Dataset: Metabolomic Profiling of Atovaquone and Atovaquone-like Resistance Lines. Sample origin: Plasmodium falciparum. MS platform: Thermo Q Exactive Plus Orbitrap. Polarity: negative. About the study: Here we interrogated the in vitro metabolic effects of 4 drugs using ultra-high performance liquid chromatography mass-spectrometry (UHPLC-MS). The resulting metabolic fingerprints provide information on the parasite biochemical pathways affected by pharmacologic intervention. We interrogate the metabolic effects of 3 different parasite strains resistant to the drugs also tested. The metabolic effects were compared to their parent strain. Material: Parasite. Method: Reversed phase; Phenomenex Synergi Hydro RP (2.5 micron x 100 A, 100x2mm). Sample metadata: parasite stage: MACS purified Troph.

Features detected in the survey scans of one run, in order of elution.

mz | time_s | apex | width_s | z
92.025 | 171 | 3.4e5 | 7 | 1
274.949 | 171 | 2.0e5 | 7 | 1
375.024 | 171 | 1.1e5 | 9 | -
254.990 | 171 | 1.4e5 | 7 | -
347.072 | 174 | 1.6e5 | 7 | 1
217.083 | 174 | 2.9e5 | 9 | 1
288.977 | 176 | 1.3e5 | 9 | -
287.020 | 176 | 1.2e5 | 9 | -
233.078 | 177 | 5.4e5 | 9 | 1
271.055 | 177 | 4.3e5 | 8 | -
293.037 | 177 | 1.5e5 | 8 | -
145.062 | 177 | 1.3e5 | 23 | -
207.967 | 178 | 4.8e5 | 45 | -
291.989 | 178 | 3.7e5 | 45 | 1
260.089 | 178 | 3.6e5 | 8 | 1
130.944 | 178 | 3.6e5 | 44 | -
141.092 | 178 | 2.7e5 | 126 | -
201.957 | 178 | 1.3e5 | 53 | -
134.047 | 179 | 5.7e5 | 8 | 1
335.090 | 180 | 1.8e5 | 7 | 1
225.017 | 181 | 3.3e5 | 8 | 1
214.988 | 181 | 2.0e5 | 8 | -
460.180 | 181 | 1.1e5 | 10 | 1
285.070 | 182 | 1.4e5 | 9 | 1
246.073 | 184 | 4.2e5 | 8 | 1
217.119 | 186 | 1.2e5 | 6 | 1
301.065 | 186 | 1.4e5 | 8 | 1
219.077 | 189 | 9.5e4 | 7 | -
305.023 | 190 | 1.7e5 | 25 | -
218.006 | 191 | 2.0e5 | 38 | -
158.118 | 191 | 1.3e5 | 102 | -
155.071 | 191 | 1.2e5 | 127 | -
412.220 | 192 | 4.3e5 | 6 | 1
169.048 | 193 | 2.6e5 | 38 | -
96.970 | 193 | 7.4e5 | 51 | -
234.976 | 193 | 3.6e5 | 39 | -
201.124 | 193 | 3.1e5 | 7 | 1
156.103 | 193 | 3.1e5 | 339 | -
178.973 | 193 | 2.4e5 | 28 | -
127.001 | 193 | 2.4e5 | 28 | -
395.191 | 193 | 1.8e5 | 8 | 1
203.972 | 193 | 1.5e5 | 39 | -
198.932 | 193 | 1.5e5 | 28 | -
202.987 | 193 | 1.3e5 | 28 | -
201.025 | 193 | 1.1e5 | 39 | -
223.020 | 194 | 6.5e5 | 28 | 1
232.975 | 194 | 4.4e5 | 39 | -
381.009 | 194 | 9.9e4 | 25 | 1
236.971 | 195 | 1.5e5 | 30 | 1
299.006 | 196 | 4.9e5 | 27 | -
263.994 | 196 | 3.8e5 | 42 | 1
375.152 | 196 | 1.3e5 | 14 | 1
247.093 | 197 | 1.0e5 | 11 | -
243.062 | 200 | 1.6e5 | 6 | 1
191.073 | 200 | 1.2e5 | 26 | -
250.031 | 200 | 4.4e5 | 4 | 1
326.017 | 200 | 1.8e5 | 4 | 1
260.089 | 200 | 1.2e5 | 10 | -
141.056 | 200 | 9.4e4 | 123 | -
244.014 | 201 | 5.9e5 | 6 | 1
285.964 | 201 | 2.7e5 | 6 | 1
353.028 | 201 | 2.1e5 | 6 | 1
359.045 | 201 | 1.2e5 | 5 | 1
266.005 | 202 | 2.3e5 | 12 | 1
258.978 | 202 | 1.3e5 | 9 | -
146.027 | 203 | 2.9e5 | 4 | -
390.115 | 203 | 1.0e5 | 5 | 1
331.046 | 204 | 6.9e5 | 20 | 1
160.935 | 204 | 5.8e5 | 9 | -
484.116 | 204 | 3.2e5 | 9 | 1
130.944 | 204 | 2.4e5 | 17 | -
500.081 | 204 | 1.7e5 | 12 | 1
146.076 | 204 | 1.3e5 | 3 | -
146.027 | 204 | 7.1e5 | 5 | -
331.055 | 204 | 3.0e5 | 13 | -
129.039 | 204 | 2.9e5 | 4 | -
515.045 | 204 | 1.8e5 | 13 | -
506.098 | 204 | 1.1e5 | 6 | 1
233.078 | 205 | 2.1e5 | 7 | -
146.077 | 205 | 2.7e5 | 2 | -
100.934 | 205 | 2.0e5 | 10 | -
146.022 | 207 | 2.5e5 | 12 | -
183.970 | 207 | 7.0e5 | 15 | 1
146.025 | 207 | 2.9e5 | 10 | -
146.096 | 207 | 1.9e5 | 3 | -
130.039 | 207 | 1.0e5 | 8 | -
295.103 | 207 | 9.6e4 | 5 | -
146.068 | 208 | 5.8e5 | 7 | -
146.014 | 208 | 4.3e5 | 3 | -
146.009 | 208 | 2.6e5 | 5 | -
734.258 | 208 | 2.0e5 | 7 | -
146.079 | 208 | 1.4e5 | 4 | -
146.023 | 208 | 5.1e5 | 9 | -
478.099 | 208 | 4.3e5 | 17 | -
412.134 | 208 | 3.2e5 | 9 | 1
347.018 | 208 | 2.1e5 | 18 | -
146.082 | 208 | 1.8e5 | 6 | -
587.205 | 208 | 1.4e5 | 9 | -
115.076 | 208 | 1.2e5 | 349 | -
201.981 | 209 | 5.5e5 | 16 | -
146.015 | 209 | 4.8e5 | 3 | -
300.120 | 209 | 2.8e5 | 10 | -
493.063 | 209 | 2.8e5 | 14 | 1
384.141 | 209 | 2.5e5 | 5 | 1
237.088 | 209 | 2.4e5 | 7 | 1
246.971 | 209 | 2.0e5 | 16 | -
146.069 | 209 | 3.9e5 | 4 | -
735.262 | 209 | 1.1e5 | 6 | -
660.732 | 210 | 1.1e5 | 9 | 2
243.976 | 211 | 9.6e4 | 17 | -
129.019 | 211 | 2.0e5 | 9 | -
349.019 | 211 | 1.1e5 | 18 | -
184.971 | 211 | 1.0e5 | 13 | -
145.795 | 212 | 3.8e5 | 3 | -
146.296 | 212 | 2.0e5 | 3 | -
146.298 | 212 | 1.7e5 | 5 | -
133.014 | 212 | 1.2e5 | 18 | -
215.050 | 212 | 1.0e5 | 9 | -
213.053 | 212 | 3.6e5 | 9 | -
149.053 | 212 | 1.5e5 | 13 | -
146.020 | 213 | 2.3e5 | 7 | -
146.096 | 213 | 1.7e5 | 3 | -
227.960 | 213 | 1.1e5 | 14 | -
101.061 | 213 | 1.1e5 | 108 | -
146.078 | 213 | 2.0e5 | 8 | -
376.136 | 215 | 1.2e5 | 8 | -
254.116 | 215 | 4.0e5 | 8 | 1
401.169 | 215 | 9.4e4 | 6 | -
146.029 | 216 | 7.0e5 | 5 | -
185.093 | 216 | 3.1e5 | 12 | 1
145.795 | 216 | 2.0e5 | 2 | -
561.136 | 218 | 1.8e5 | 9 | 1
481.155 | 219 | 5.0e5 | 8 | 1
429.047 | 219 | 1.9e5 | 11 | 1
327.060 | 219 | 1.3e5 | 9 | -
329.008 | 219 | 4.2e5 | 9 | 1
230.080 | 219 | 3.8e5 | 10 | 1
459.173 | 219 | 2.2e5 | 8 | 1
231.089 | 220 | 1.9e5 | 10 | -
567.153 | 220 | 1.4e5 | 9 | 1
229.117 | 220 | 1.2e5 | 8 | -
229.047 | 220 | 1.2e5 | 9 | -
420.100 | 221 | 1.2e5 | 10 | 1
258.978 | 221 | 1.1e5 | 14 | -
285.964 | 223 | 1.2e5 | 23 | -
203.067 | 223 | 1.1e5 | 11 | -
229.052 | 223 | 1.0e5 | 17 | -
353.028 | 223 | 1.0e5 | 11 | -
244.014 | 225 | 5.0e5 | 19 | -
311.086 | 225 | 3.6e5 | 10 | -
551.208 | 225 | 1.1e5 | 7 | 1
168.028 | 225 | 6.4e5 | 22 | 1
274.104 | 225 | 2.8e5 | 11 | -
159.939 | 225 | 2.1e5 | 46 | -
404.155 | 227 | 4.1e5 | 7 | 1
269.112 | 227 | 9.2e4 | 6 | -
372.189 | 228 | 1.0e5 | 9 | 1
289.115 | 230 | 2.4e5 | 12 | 1
373.209 | 230 | 2.0e5 | 9 | 1
103.040 | 230 | 2.0e5 | 50 | -
217.083 | 230 | 1.8e5 | 11 | 1
326.017 | 230 | 1.3e5 | 23 | -
191.073 | 230 | 1.3e5 | 28 | -
250.031 | 231 | 3.2e5 | 24 | -
296.136 | 233 | 2.4e5 | 8 | 1
314.136 | 233 | 9.6e4 | 11 | 1
232.975 | 238 | 4.8e5 | 33 | 1
263.994 | 238 | 4.3e5 | 33 | 1
141.092 | 238 | 3.0e5 | 210 | -
156.991 | 238 | 2.2e5 | 32 | -
140.012 | 238 | 1.7e5 | 34 | -
202.987 | 238 | 1.5e5 | 26 | -
236.971 | 238 | 1.4e5 | 30 | -
201.025 | 238 | 1.0e5 | 31 | -
198.932 | 239 | 1.2e5 | 25 | -
219.077 | 240 | 3.5e5 | 7 | 1
223.020 | 245 | 6.1e5 | 25 | 1
299.006 | 245 | 5.0e5 | 25 | -
169.048 | 245 | 2.8e5 | 28 | -
148.061 | 245 | 2.7e5 | 206 | 1
127.001 | 245 | 2.5e5 | 26 | -
178.973 | 245 | 2.3e5 | 25 | -
181.010 | 245 | 1.7e5 | 41 | -
305.023 | 245 | 1.6e5 | 22 | -
203.973 | 245 | 1.4e5 | 32 | -
381.009 | 245 | 9.8e4 | 21 | -
341.147 | 248 | 7.2e5 | 8 | 1
193.108 | 248 | 1.5e5 | 8 | 1
141.056 | 251 | 9.9e4 | 207 | -
276.084 | 252 | 2.8e5 | 11 | 1
250.093 | 252 | 1.7e5 | 11 | 1
236.015 | 254 | 4.1e5 | 8 | 1
312.001 | 254 | 1.8e5 | 7 | 1
301.065 | 254 | 1.6e5 | 8 | 1
431.178 | 254 | 1.9e5 | 8 | 1
229.998 | 255 | 4.9e5 | 28 | -
219.044 | 255 | 1.4e5 | 11 | -
132.015 | 255 | 1.3e5 | 3 | -
331.014 | 255 | 9.2e4 | 7 | -
215.037 | 256 | 1.0e5 | 26 | 1
